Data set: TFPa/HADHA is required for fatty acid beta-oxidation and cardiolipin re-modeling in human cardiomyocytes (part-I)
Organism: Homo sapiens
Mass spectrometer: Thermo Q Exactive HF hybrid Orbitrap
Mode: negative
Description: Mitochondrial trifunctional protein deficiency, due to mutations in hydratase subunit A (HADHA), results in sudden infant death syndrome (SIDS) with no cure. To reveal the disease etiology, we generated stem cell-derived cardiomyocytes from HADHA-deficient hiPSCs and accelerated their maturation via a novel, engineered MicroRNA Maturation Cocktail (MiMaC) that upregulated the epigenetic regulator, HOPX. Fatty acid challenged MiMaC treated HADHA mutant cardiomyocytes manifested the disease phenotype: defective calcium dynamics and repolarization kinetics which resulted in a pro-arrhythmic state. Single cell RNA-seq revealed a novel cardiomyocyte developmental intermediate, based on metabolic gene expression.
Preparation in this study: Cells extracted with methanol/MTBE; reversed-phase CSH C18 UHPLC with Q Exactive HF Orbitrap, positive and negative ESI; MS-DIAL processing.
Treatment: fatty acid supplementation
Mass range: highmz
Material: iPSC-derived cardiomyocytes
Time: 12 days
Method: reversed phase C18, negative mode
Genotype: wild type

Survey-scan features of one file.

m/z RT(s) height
1935.9126 305 6.5e4
1951.4150 305 1.9e4
1551.6257 306 8.4e4
1652.1877 306 8.0e4
1676.1481 306 7.5e4
1690.1640 306 6.5e4
1650.1716 306 4.7e4
1933.9064 306 4.6e4
1692.1691 306 4.5e4
1665.1687 306 4.1e4
1955.9171 306 3.9e4
1305.8028 306 3.2e4
1977.4206 306 2.7e4
1968.4209 306 2.6e4
1543.6234 306 2.5e4
1249.0198 306 2.4e4
1663.1324 306 2.2e4
1924.9033 306 2.1e4
1680.1301 306 1.9e4
1572.6318 306 1.8e4
1563.6274 306 1.8e4
1563.1043 306 1.7e4
1547.6262 306 1.6e4
1571.1429 306 7.6e4
1542.1213 306 6.5e4
1969.9280 306 4.1e4
1683.1809 306 3.8e4
1569.6374 306 3.7e4
1576.6334 306 2.9e4
1555.6282 306 2.9e4
1644.1168 306 2.8e4
1585.6387 306 2.5e4
1568.6323 306 2.2e4
1681.1566 306 1.8e4
1594.6417 306 1.7e4
1560.1310 306 1.1e5
1588.1489 306 9.4e4
1564.6328 306 5.9e4
1573.6387 306 4.5e4
1708.1804 306 3.1e4
1876.2810 306 2.3e4
1439.0439 306 1.8e4
1657.1571 306 1.7e4
1514.0690 306 1.2e5
1296.0456 306 7.9e4
1486.0828 306 7.7e4
1322.0612 306 7.4e4
1567.1173 306 5.6e4
1969.4260 306 5.0e4
1442.1038 306 4.9e4
1965.9264 306 4.8e4
1694.1580 306 4.7e4
1966.4271 306 4.4e4
1488.0522 306 4.1e4
1517.0780 306 3.7e4
1353.9254 306 3.6e4
1387.0627 306 3.3e4
1459.0981 306 3.0e4
1239.8401 306 2.6e4
1264.8646 306 2.6e4
1894.2898 306 2.4e4
1346.0623 306 2.0e4
1698.1721 306 1.9e4
1415.0127 306 1.8e4
1564.1161 307 1.0e5
1456.0722 307 3.8e4
1973.4273 307 2.2e4
1658.1690 307 2.1e4
1578.6439 307 2.1e4
1504.0292 307 4.8e4
1792.2289 307 2.1e4
1982.9339 307 1.9e4
1614.1062 308 9.3e4
1710.1718 308 4.6e4
1553.0562 308 4.1e4
1716.1821 308 3.2e4
1264.0199 308 2.8e4
1552.0407 308 2.6e4
1688.1365 308 1.6e4
1702.1689 308 4.8e4
1724.1879 308 2.8e4
1562.0869 308 2.4e4
1720.1794 308 2.3e4
1902.2970 308 2.0e4
1294.0305 309 3.9e4
1654.1858 309 3.7e4
1728.1795 309 3.2e4
1718.1838 309 2.3e4
1656.1512 309 2.2e4
1641.1595 309 2.0e4
1714.1657 309 1.7e4
1742.1964 309 1.6e4
1577.1006 309 1.9e4
1649.1682 309 5.5e4
1591.1179 309 2.5e4
1721.1797 309 1.7e4
1730.1794 309 1.7e4
1510.1141 310 7.3e4
1689.1578 310 1.9e4
1704.1748 310 3.7e4
1665.1867 310 3.6e4
1700.1880 310 2.9e4
1588.1382 310 2.5e4
1719.1817 310 1.8e4
1693.1834 310 1.8e4
1559.1290 310 1.1e5
1686.1743 310 4.2e4
1705.1796 310 2.9e4
1666.1751 310 2.0e4
1674.1770 310 2.0e4
1962.4375 310 1.8e4
1592.1679 310 1.0e5
1664.1845 310 5.3e4
1678.1886 310 5.0e4
1255.7896 310 3.2e4
1545.1312 311 3.4e4
1528.1359 311 1.9e4
1578.1065 311 1.1e5
1663.1851 311 6.3e4
1676.1866 311 3.5e4
1297.8343 311 3.0e4
1256.7935 311 2.3e4
1654.1082 311 2.1e4
1554.1554 311 1.1e5
1544.1365 311 4.1e4
1614.1152 311 3.2e4
1577.0855 311 2.1e4
1683.1780 311 1.9e4
1464.8926 311 1.7e4
1535.0402 312 5.3e4
1546.0840 312 3.6e4
1560.0773 312 2.9e4
1467.0893 312 1.0e5
1588.0876 312 3.2e4
1298.8386 312 2.6e4
1438.0243 312 2.4e4
1549.0779 312 2.3e4
1511.0274 312 2.1e4
1487.0323 312 1.9e4
1551.0169 312 3.1e4
1639.1092 312 3.8e4
1562.0738 313 1.3e5
1396.0107 313 1.0e5
1440.0843 313 8.5e4
1336.9149 313 8.4e4
1222.8279 313 7.5e4
1481.0769 313 5.7e4
1436.0989 313 3.7e4
1277.8136 313 3.4e4
1370.9777 313 3.2e4
1343.8189 313 2.4e4
1567.1064 313 1.8e4
1599.1054 313 5.6e4
1543.9991 313 5.2e4
1308.8341 313 3.2e4
1479.9810 313 1.7e4
1716.1862 314 4.3e4
1557.1973 314 4.2e4
1613.1693 314 1.3e5
1497.0631 314 1.2e5
1398.0091 314 1.1e5
1221.8251 314 1.1e5
1484.1435 314 1.1e5
1335.9111 314 9.8e4
1446.3075 314 8.1e4
1445.7579 314 7.6e4
1246.8571 314 7.2e4
1537.1024 314 6.6e4
1260.0211 314 6.5e4
1959.3204 314 6.4e4
1293.8668 314 5.6e4
1423.0146 314 5.5e4
1223.8323 314 4.8e4
1751.2243 314 4.2e4
1647.2034 314 3.8e4
1522.0794 314 2.6e4
1584.2221 314 1.2e5
1719.7177 314 1.1e5
1445.0294 314 1.1e5
1993.4114 314 7.2e4
1251.7930 314 4.8e4
1431.0206 314 4.4e4
1360.9382 314 4.1e4
1444.0903 314 2.6e4
1720.2272 314 6.4e4
1583.2199 315 1.2e5
1460.0526 315 4.4e4
1729.1893 315 2.4e4
1992.4116 315 4.9e4
1458.1247 315 4.8e4
1292.0512 315 4.4e4
1506.1917 316 5.4e4
1732.7338 316 5.2e4
1733.2322 316 4.7e4
1719.2247 316 3.9e4
1967.3939 316 3.1e4
1466.0997 316 1.3e5
1472.2679 316 7.1e4
1663.2021 316 6.1e4
1425.0261 316 3.6e4
1589.0956 316 3.4e4
1723.2570 316 2.5e4
1627.9510 316 1.9e4
1585.2068 316 8.7e4
1662.2066 316 5.2e4
1614.1039 316 3.9e4
1634.1650 316 2.9e4
1745.7376 316 2.7e4
1678.2024 316 1.1e5
1423.0280 316 1.0e5
1571.1759 316 9.9e4
1497.1443 316 5.7e4
1588.0902 316 4.4e4
1209.7376 316 4.2e4
1636.1868 316 4.1e4
1471.0070 316 3.1e4
1568.1143 316 3.0e4
1286.0415 316 2.6e4
1318.0635 316 2.5e4
1995.4190 316 2.1e4
1746.2257 316 1.9e4
1344.8223 316 1.8e4
1626.9433 316 1.8e4
1571.0217 316 1.8e4
1395.0653 317 1.1e5
1638.1827 317 7.2e4
1650.1667 317 6.9e4
1487.0657 317 4.9e4
1248.8495 317 4.7e4
1523.0714 317 3.4e4
1665.1990 317 3.1e4
1616.1198 317 2.6e4
1547.1128 317 2.5e4
1624.1460 317 2.3e4
1763.2600 317 2.1e4
1396.0723 317 1.0e5
1272.8685 317 4.4e4
1641.1245 317 3.7e4
1995.3693 317 2.9e4
1626.1535 317 1.9e4
1579.9783 317 1.7e4
1509.1617 318 1.1e5
1498.2896 318 8.4e4
1497.8381 318 7.0e4
1361.9294 318 6.5e4
1499.2475 318 6.2e4
1552.0934 318 2.9e4
1969.3594 318 2.5e4
1583.1199 318 2.1e4
1345.9121 318 1.8e4
1287.0444 318 1.8e4
1274.0506 318 2.1e4
1483.2670 318 3.3e4
1498.3532 318 2.9e4
1579.1583 318 2.7e4
1588.1631 319 1.2e5
1546.0937 319 4.0e4
1551.0732 319 3.2e4
1433.9734 319 1.7e4
1573.1266 319 5.0e4
1481.8687 319 4.0e4
1319.8839 319 3.2e4
1566.1003 319 1.2e5
1584.1369 319 1.1e5
1536.1560 319 8.5e4
1362.9349 319 6.0e4
1550.0782 319 4.9e4
1482.3119 319 4.7e4
1300.0539 319 2.8e4
1379.9920 319 2.1e4
1386.9548 319 2.0e4
1888.9094 319 3.1e4
1641.0863 319 1.8e4
1288.8349 319 1.7e4
1406.0598 319 1.7e4
1519.1292 320 3.0e4
1580.1093 320 1.7e4
1572.1252 320 4.6e4
1886.9083 320 2.9e4
1527.3707 320 2.8e4
1684.1305 320 2.0e4
1287.8309 320 1.9e4
1594.1219 320 1.0e5
1561.1581 320 9.0e4
1504.0834 320 6.3e4
1436.0842 320 2.4e4
1381.0243 320 1.6e4
1547.1479 320 2.9e4
1435.0823 321 8.0e4
1477.0767 321 3.2e4
1899.9142 321 2.0e4
1634.1533 321 1.0e5
1630.1892 321 9.1e4
1620.1385 321 8.2e4
1398.0291 321 7.7e4
1586.1630 321 7.3e4
1422.0305 321 6.8e4
1211.7515 321 5.3e4
1615.1719 321 4.7e4
1238.7715 321 4.3e4
1425.0436 321 4.2e4
1546.1341 321 3.6e4
1407.0474 321 1.9e4
1466.0613 321 1.7e4
1299.0628 321 1.7e4
1221.0259 321 9.9e4
1640.1893 321 3.0e4
1557.1323 322 5.5e4
1245.0249 322 4.0e4
1925.9222 322 3.1e4
1600.1481 322 1.3e5
1646.1542 322 8.2e4
1654.1979 322 7.6e4
1297.0579 322 3.2e4
1575.2020 322 2.3e4
1548.1212 322 1.3e5
1247.0410 322 6.1e4
1274.0546 322 4.1e4
1736.1531 323 2.8e4
1279.9954 323 1.8e4
1504.1291 323 1.1e5
1940.4386 323 1.0e5
1938.9334 323 7.8e4
1289.0482 323 6.1e4
1506.1360 323 5.3e4
1915.4218 323 4.8e4
1912.9153 323 4.6e4
1612.1881 323 3.9e4
1488.1082 323 2.9e4
1578.5514 323 2.0e4
1915.9335 323 1.9e4
1925.4273 323 1.8e4
1577.9239 323 1.1e5
1937.9272 323 2.0e4
1939.9398 324 1.0e5
1737.1594 324 2.6e4
1530.1326 324 5.5e4
1578.4808 324 4.9e4
1578.8567 324 4.1e4
1580.4878 324 2.1e4
1622.1972 324 1.8e4
1564.3882 324 1.7e4
1505.1359 324 1.1e5
1580.3690 324 6.5e4
1507.1392 324 2.1e4
1563.1488 324 2.0e4
1957.9527 324 2.0e4
1487.1128 325 8.9e4
1959.9599 325 2.7e4
1623.1968 325 1.7e4
1351.9378 325 2.4e4
1353.4418 325 2.6e4
1479.9849 325 2.4e4
1938.4308 326 3.6e4
1352.4455 326 3.3e4
1451.0867 326 7.1e4
1965.4463 326 2.5e4
1264.8329 326 2.3e4
1963.9384 327 2.1e4
1951.4445 327 1.8e4
1450.0842 327 9.6e4
1278.0369 327 6.6e4
1710.1866 327 5.4e4
1696.1709 327 3.8e4
1452.0890 327 3.1e4
1951.9382 327 2.1e4
1963.4415 327 1.8e4
1328.0517 327 4.6e4
1237.8160 327 2.9e4
1546.1205 328 5.7e4
1704.2154 328 6.4e4
1686.1877 328 5.2e4
1300.0551 328 4.1e4
1543.0928 328 3.7e4
1965.9515 328 2.2e4
1976.9501 328 2.2e4
1551.2081 328 2.1e4
1760.1988 328 2.0e4
1966.4558 328 1.8e4
1598.1394 328 6.8e4
1406.1199 328 3.2e4
1977.9524 328 3.2e4
1650.1660 328 3.1e4
1356.1007 328 2.8e4
1746.1875 328 2.1e4
1312.0558 329 1.2e5
1382.1184 329 7.2e4
1712.2039 329 6.9e4
1736.2037 329 5.9e4
1722.1878 329 5.6e4
1714.2095 329 5.0e4
1577.2243 329 4.9e4
1690.1989 329 2.7e4
1685.1717 329 2.5e4
1978.4587 329 2.1e4
1649.1592 329 1.8e4
1282.0648 329 1.8e4
1379.9928 329 1.7e4
1563.1981 329 2.4e4
1518.0889 330 4.3e4
